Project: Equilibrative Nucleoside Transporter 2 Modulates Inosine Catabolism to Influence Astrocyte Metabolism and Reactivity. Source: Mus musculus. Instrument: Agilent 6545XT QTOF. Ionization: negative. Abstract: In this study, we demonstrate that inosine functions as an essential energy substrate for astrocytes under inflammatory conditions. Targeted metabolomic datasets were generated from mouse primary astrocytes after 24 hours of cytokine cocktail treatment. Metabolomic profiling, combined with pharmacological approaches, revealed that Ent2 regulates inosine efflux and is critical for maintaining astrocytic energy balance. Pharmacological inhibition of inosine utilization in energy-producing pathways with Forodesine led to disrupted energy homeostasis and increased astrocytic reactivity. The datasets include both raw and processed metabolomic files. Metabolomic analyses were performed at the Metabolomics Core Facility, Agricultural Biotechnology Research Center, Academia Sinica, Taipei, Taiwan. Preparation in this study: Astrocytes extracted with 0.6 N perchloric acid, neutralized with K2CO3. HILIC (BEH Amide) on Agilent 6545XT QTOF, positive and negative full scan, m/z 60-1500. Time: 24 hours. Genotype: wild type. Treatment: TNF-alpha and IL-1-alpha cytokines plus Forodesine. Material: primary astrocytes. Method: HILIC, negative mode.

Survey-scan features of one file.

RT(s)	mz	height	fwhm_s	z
212	940.8	7.3e3	18	-
212	1040.8	2.2e3	18	-
212	454.9	1.4e3	24	-
212	160.0	6.6e2	26	-
212	991.8	4.1e2	14	-
213	353.9	4.5e3	24	-
213	745.9	2.9e3	22	-
213	846.8	1.5e3	20	1
213	1138.8	1.1e3	17	-
213	450.9	1.0e5	23	-
213	257.0	2.7e3	25	-
213	747.8	1.4e3	21	-
213	453.9	1.3e3	24	-
213	944.8	9.8e2	19	-
214	843.8	2.0e3	20	-
214	748.8	1.8e3	21	-
214	941.8	1.2e3	19	-
214	1237.7	4.5e2	15	-
214	352.9	1.0e5	24	-
214	255.0	2.7e4	25	-
214	942.8	4.5e3	18	-
214	60.0	2.3e3	32	-
214	1136.8	1.0e3	17	1
215	157.0	3.9e5	26	1
215	548.9	4.8e4	23	-
215	452.9	2.0e4	23	-
215	451.9	5.5e3	23	-
215	1038.8	2.9e3	18	-
215	1234.7	6.8e2	18	1
215	1333.7	5.0e2	10	1
215	1284.7	4.4e2	10	1
215	1088.8	4.4e2	13	-
216	550.9	1.1e4	24	-
216	356.9	7.1e2	25	-
216	549.9	3.2e3	24	-
220	143.0	4.6e2	2	-
220	1024.8	7.5e2	6	-
220	1062.7	3.7e2	3	-
221	88.0	6.9e2	8	-
221	866.8	5.8e2	4	-
221	1120.8	4.1e2	4	-
221	826.9	5.5e3	5	1
221	924.8	2.1e3	5	1
221	1022.8	9.9e2	5	1
221	964.8	5.8e2	5	-
222	532.9	1.5e4	5	1
222	630.9	1.3e4	4	1
222	728.9	9.6e3	4	1
222	730.9	2.9e3	5	-
222	828.8	2.3e3	5	-
222	768.8	5.6e2	4	-
222	572.9	4.9e2	5	-
222	434.9	3.7e4	4	1
222	337.0	3.5e4	4	1
222	239.0	2.0e4	3	1
222	712.9	7.9e3	2	1
222	810.9	4.8e3	2	-
222	908.9	1.9e3	2	-
222	1006.8	8.5e2	2	-
222	392.9	5.2e2	3	-
222	295.0	3.9e2	4	-
223	321.0	4.6e4	2	1
223	419.0	4.1e4	2	1
223	516.9	1.5e4	2	1
223	599.0	1.2e4	2	-
223	696.9	1.1e4	2	-
223	614.9	1.0e4	2	1
223	778.9	6.5e3	1	-
223	794.9	6.0e3	1	-
223	403.0	6.6e4	2	1
223	583.0	2.2e4	2	1
223	501.0	1.9e4	2	1
223	681.0	1.4e4	2	-
223	763.0	9.9e3	1	-
223	844.9	4.6e3	2	-
223	860.9	2.8e3	2	-
223	966.8	5.7e2	6	-
224	485.0	4.0e4	3	1
224	665.0	2.3e4	2	1
224	747.0	1.8e4	2	1
224	829.0	7.3e3	3	1
224	927.0	1.9e3	2	1
224	1008.9	1.1e3	3	-
224	868.8	6.0e2	5	-
224	97.0	5.4e2	6	-
224	1091.0	5.2e2	4	-
224	141.0	8.4e5	6	1
224	223.0	8.9e4	5	1
224	649.0	5.1e4	4	1
224	567.0	3.8e4	4	1
224	911.0	3.1e3	3	1
224	993.0	1.7e3	4	-
224	1075.0	9.4e2	4	1
224	1016.9	5.3e2	5	-
224	1034.0	4.3e2	2	-
225	305.0	2.1e5	5	1
225	731.0	3.4e4	4	1
225	813.0	1.3e4	4	1
225	1141.0	7.6e2	2	-
225	1157.0	5.0e2	3	-
225	387.0	2.8e5	4	1
225	469.0	1.3e5	4	1
225	551.0	9.3e4	3	1
225	633.0	8.4e4	3	1
225	895.0	5.1e3	3	1
225	977.0	3.2e3	3	1
225	1059.0	1.2e3	3	1
225	1067.0	5.4e2	2	-
225	1165.0	4.0e2	2	-
225	1223.0	4.0e2	2	-
225	1149.0	3.7e2	2	-
226	715.0	5.3e4	3	1
226	797.0	1.6e4	2	1
226	879.0	4.8e3	2	1
226	345.0	3.1e3	3	-
226	143.0	3.0e3	6	-
226	961.0	2.3e3	2	1
226	821.0	1.3e3	3	-
226	1043.0	9.3e2	2	-
226	985.0	8.4e2	3	-
226	1010.0	5.7e2	2	-
226	1239.0	4.1e2	3	-
226	575.0	2.6e3	3	-
226	493.0	2.2e3	4	-
226	657.0	2.2e3	4	-
226	739.0	1.6e3	4	-
226	263.0	1.5e3	5	-
226	1001.0	9.1e2	3	1
226	903.0	8.5e2	3	-
226	591.0	5.2e2	3	-
227	411.0	3.6e3	4	-
227	673.0	1.9e3	4	-
227	755.0	1.7e3	4	1
227	427.0	1.6e3	4	-
227	837.0	1.6e3	5	1
227	919.0	1.3e3	4	-
227	509.0	1.2e3	4	-
227	934.9	8.5e2	4	1
227	127.0	6.0e2	7	-
227	329.0	2.9e3	5	-
227	591.0	2.4e3	5	-
227	509.0	1.3e3	3	-
227	770.9	1.1e3	3	-
227	852.9	9.4e2	6	-
227	525.0	9.3e2	2	-
227	607.0	4.1e2	4	-
228	606.9	1.5e3	3	-
228	427.0	1.4e3	4	-
228	443.0	7.8e2	2	-
228	786.9	5.3e2	2	-
228	599.0	4.3e2	2	-
228	247.0	1.6e3	5	-
228	181.0	1.3e3	5	-
228	524.9	9.3e2	3	-
228	622.9	6.8e2	3	-
228	541.0	6.5e2	2	-
228	337.0	4.3e2	3	-
228	704.9	4.3e2	2	-
228	458.9	3.9e2	5	-
229	99.0	2.4e3	6	-
229	376.9	6.5e2	7	-
229	442.9	7.6e2	6	-
229	540.9	5.1e2	4	-
229	459.0	3.9e2	2	-
230	157.0	5.2e3	7	-
230	360.9	7.6e2	8	-
230	377.0	3.8e2	2	-
231	119.0	6.2e3	3	1
233	115.0	3.9e2	6	-
233	278.9	7.2e2	10	-
234	195.1	4.9e2	5	-
240	220.9	4.8e2	30	-
240	145.1	4.6e3	8	-
240	83.0	2.4e3	12	-
240	167.0	5.0e2	5	-
241	85.0	7.7e2	15	-
241	127.1	9.7e2	7	-
241	183.0	5.5e2	6	-
244	104.0	1.6e3	6	-
244	74.0	9.5e2	7	-
247	316.1	5.4e3	5	1
247	171.0	6.4e2	7	-
247	146.0	5.8e2	13	-
247	168.0	4.2e2	5	-
248	242.1	1.0e4	6	1
248	79.0	1.1e3	7	-
249	99.0	6.6e2	3	-
250	61.0	4.9e2	25	-
253	236.9	3.7e2	19	-
254	85.0	1.4e4	5	1
254	129.0	1.1e3	5	-
255	131.0	4.4e2	3	-
256	140.0	5.4e2	7	-
256	214.0	4.5e3	6	1
258	100.9	6.2e3	72	-
258	98.9	2.4e4	71	-
261	239.1	5.3e2	8	-
262	87.0	3.4e3	5	-
262	99.0	1.1e3	6	-
262	179.1	5.7e4	5	1
262	161.0	3.2e3	6	-
262	101.0	4.6e2	5	-
263	359.1	1.0e3	5	-
263	125.0	8.7e2	6	-
263	71.0	5.7e2	6	-
266	154.9	3.9e2	16	-
267	146.0	3.9e2	17	-
269	73.0	3.1e3	5	-
269	117.0	5.3e2	11	-
270	288.1	4.2e2	3	-
270	421.1	1.4e4	3	1
270	88.0	2.6e3	4	-
270	306.1	2.5e3	4	-
270	174.0	2.0e3	4	-
270	130.1	2.0e3	3	-
270	459.0	7.4e2	4	-
270	147.0	6.5e2	4	-
270	115.0	5.8e2	3	-
270	101.0	4.4e2	5	-
270	129.0	4.2e2	4	-
271	419.1	2.2e3	4	1
271	71.0	4.7e2	4	-
271	272.1	4.6e2	2	-
273	102.1	2.3e4	4	1
273	146.0	2.0e4	4	1
273	128.0	3.8e3	4	-
273	184.0	1.7e3	5	-
273	168.0	1.3e3	5	-
273	85.0	5.3e2	8	-
273	331.1	4.3e2	2	-
278	307.1	5.8e2	5	-
279	88.0	7.6e3	4	-
279	132.0	6.6e3	4	1
279	170.0	5.5e2	4	-
279	154.0	5.3e2	3	-
280	283.3	8.8e2	8	-
280	255.2	6.7e2	16	-
281	115.0	2.3e3	6	-
281	133.0	2.5e3	4	-
281	71.0	2.2e3	5	-
281	225.1	2.1e3	6	-
282	73.0	1.2e3	6	-
282	89.0	8.6e2	4	-
283	160.1	5.7e2	3	-
283	61.0	3.7e2	15	-
287	59.0	1.1e3	27	-
287	272.1	6.5e2	4	-
290	255.2	4.9e2	41	-
291	79.0	3.4e3	4	-
292	386.0	8.4e2	3	-
292	81.0	1.9e3	4	-
292	434.1	4.0e2	2	-
298	141.0	8.6e2	27	-
300	157.0	7.2e2	25	-
301	346.1	1.9e3	4	-
305	95.0	9.8e2	52	-
306	136.9	4.1e2	13	-
306	119.0	1.9e3	58	-
308	606.1	1.2e4	3	1
308	644.0	8.8e2	3	-
308	662.1	8.4e2	4	-
308	540.1	5.4e2	3	-
308	628.1	4.5e2	3	-
308	146.0	3.2e3	3	-
308	121.0	2.0e3	11	-
308	77.0	1.0e3	6	-
309	97.0	6.1e3	3	-
309	80.0	7.1e2	3	-
309	116.9	5.4e2	16	-
309	333.1	1.6e3	4	-
309	194.9	5.7e2	14	-
311	62.0	4.6e2	17	-
311	157.0	4.3e2	4	-
313	154.9	1.2e3	21	-
313	173.0	1.5e3	10	-
313	428.0	4.2e2	2	-
314	119.0	2.2e3	16	-
314	487.1	7.7e2	3	-
314	197.0	5.5e2	25	-
316	323.0	6.0e3	4	1
316	121.0	2.2e3	9	-
316	97.0	1.1e3	3	-
316	248.0	8.8e2	4	-
316	317.1	8.6e2	1	-
317	79.0	4.5e4	3	-
317	146.0	4.5e3	4	1
317	210.0	1.6e3	3	-
317	63.0	4.3e2	2	-
317	190.0	1.2e3	5	-
317	232.0	6.2e2	3	-
318	524.1	1.1e3	3	-
318	165.0	4.6e2	18	-
319	77.0	4.3e3	62	-
319	154.9	1.1e3	6	-
319	173.0	1.2e3	6	-
319	129.0	6.1e2	4	-
319	59.0	5.9e2	6	-
319	141.0	5.3e2	6	-
320	85.0	3.4e3	4	-
320	445.1	1.9e3	3	-
321	347.0	2.5e4	3	1
322	385.0	1.1e3	4	-
322	369.0	6.3e2	3	-
324	229.0	4.6e2	2	-
324	154.0	4.0e2	3	-
325	197.0	7.1e2	8	-
326	428.9	9.4e2	7	-
326	199.0	7.1e2	5	-
326	314.9	5.7e2	5	-
326	412.9	4.9e2	6	-
327	97.0	1.9e5	5	-
327	194.9	2.2e4	5	-
327	176.9	1.0e4	6	-
327	292.9	5.1e3	6	-
327	414.8	1.8e3	4	-
327	254.9	1.4e3	4	-
327	334.9	1.3e3	4	-
327	390.9	1.3e3	6	-
327	216.9	8.8e2	9	-
327	99.0	8.2e2	6	-
327	488.9	8.0e2	3	-
327	296.9	6.8e2	5	-
327	512.8	6.2e2	4	-
327	316.9	5.5e2	3	-
327	79.0	5.4e5	8	1
327	236.9	5.6e3	4	-
327	63.0	3.6e3	6	-
327	278.9	3.5e3	5	1
327	174.9	1.6e3	5	-
327	156.9	1.4e3	5	-
327	232.9	1.0e3	9	-
327	330.9	9.8e2	8	-
327	158.9	7.9e2	6	-
327	314.9	6.6e2	7	-
327	260.9	6.1e2	5	-
327	198.9	4.9e2	5	-
327	181.0	4.6e2	3	-
327	338.9	4.4e2	3	-
327	526.8	3.8e2	5	-
328	234.9	5.3e2	6	-
328	398.9	3.9e2	3	-
329	354.1	1.7e3	2	-
329	426.0	1.6e4	3	1
329	524.0	5.0e2	2	-
331	178.9	1.6e3	10	-
331	322.0	8.3e2	3	-
333	140.0	3.9e3	4	-
334	85.0	4.2e2	17	-
334	167.0	4.8e3	3	-
335	185.0	1.9e3	3	-
338	338.1	1.5e3	3	-
338	117.0	5.4e2	3	-
339	73.0	6.9e2	4	-
341	153.0	3.7e2	2	-
342	147.0	2.0e3	7	-
342	103.0	7.4e2	5	-
343	87.0	1.1e4	14	1
343	129.0	2.1e3	13	-
343	191.0	1.2e4	14	1
343	726.1	1.9e3	3	1
343	362.6	1.7e3	3	-
343	403.0	1.2e3	3	-
343	242.1	8.1e2	5	-
343	363.1	4.2e2	2	-
344	280.0	3.7e2	4	-
344	85.0	6.7e3	9	1
344	168.0	3.6e3	6	-
345	111.0	7.6e3	15	1
347	295.0	1.9e3	14	1
347	337.0	7.0e2	12	-
347	234.9	5.3e2	10	-
347	173.0	3.9e2	5	-
348	174.9	1.3e3	12	-
348	610.1	4.3e2	3	-
348	294.0	4.4e2	13	-
348	116.9	3.7e2	5	-
350	141.0	3.8e2	3	-
351	173.0	5.1e2	14	-
352	165.0	4.0e2	7	-
353	592.1	8.3e2	2	-
354	506.0	6.4e4	3	1
354	588.0	5.2e2	4	-
355	543.9	1.5e3	5	-
355	528.0	1.1e3	5	-
355	426.0	8.9e2	4	-
355	158.9	4.1e2	3	-
356	579.0	2.8e3	2	-
356	337.0	4.0e2	10	-
358	320.1	1.4e4	3	1
358	302.1	9.2e3	3	1
358	240.1	3.7e3	3	1
358	172.1	4.9e2	2	-
358	110.0	2.4e3	3	-
358	216.1	1.4e3	3	-
358	196.1	5.8e2	2	-
359	128.0	4.2e2	2	-
359	85.0	3.6e3	17	-
362	77.0	1.0e3	18	-
364	442.0	9.8e2	4	-
364	176.9	7.4e2	14	-
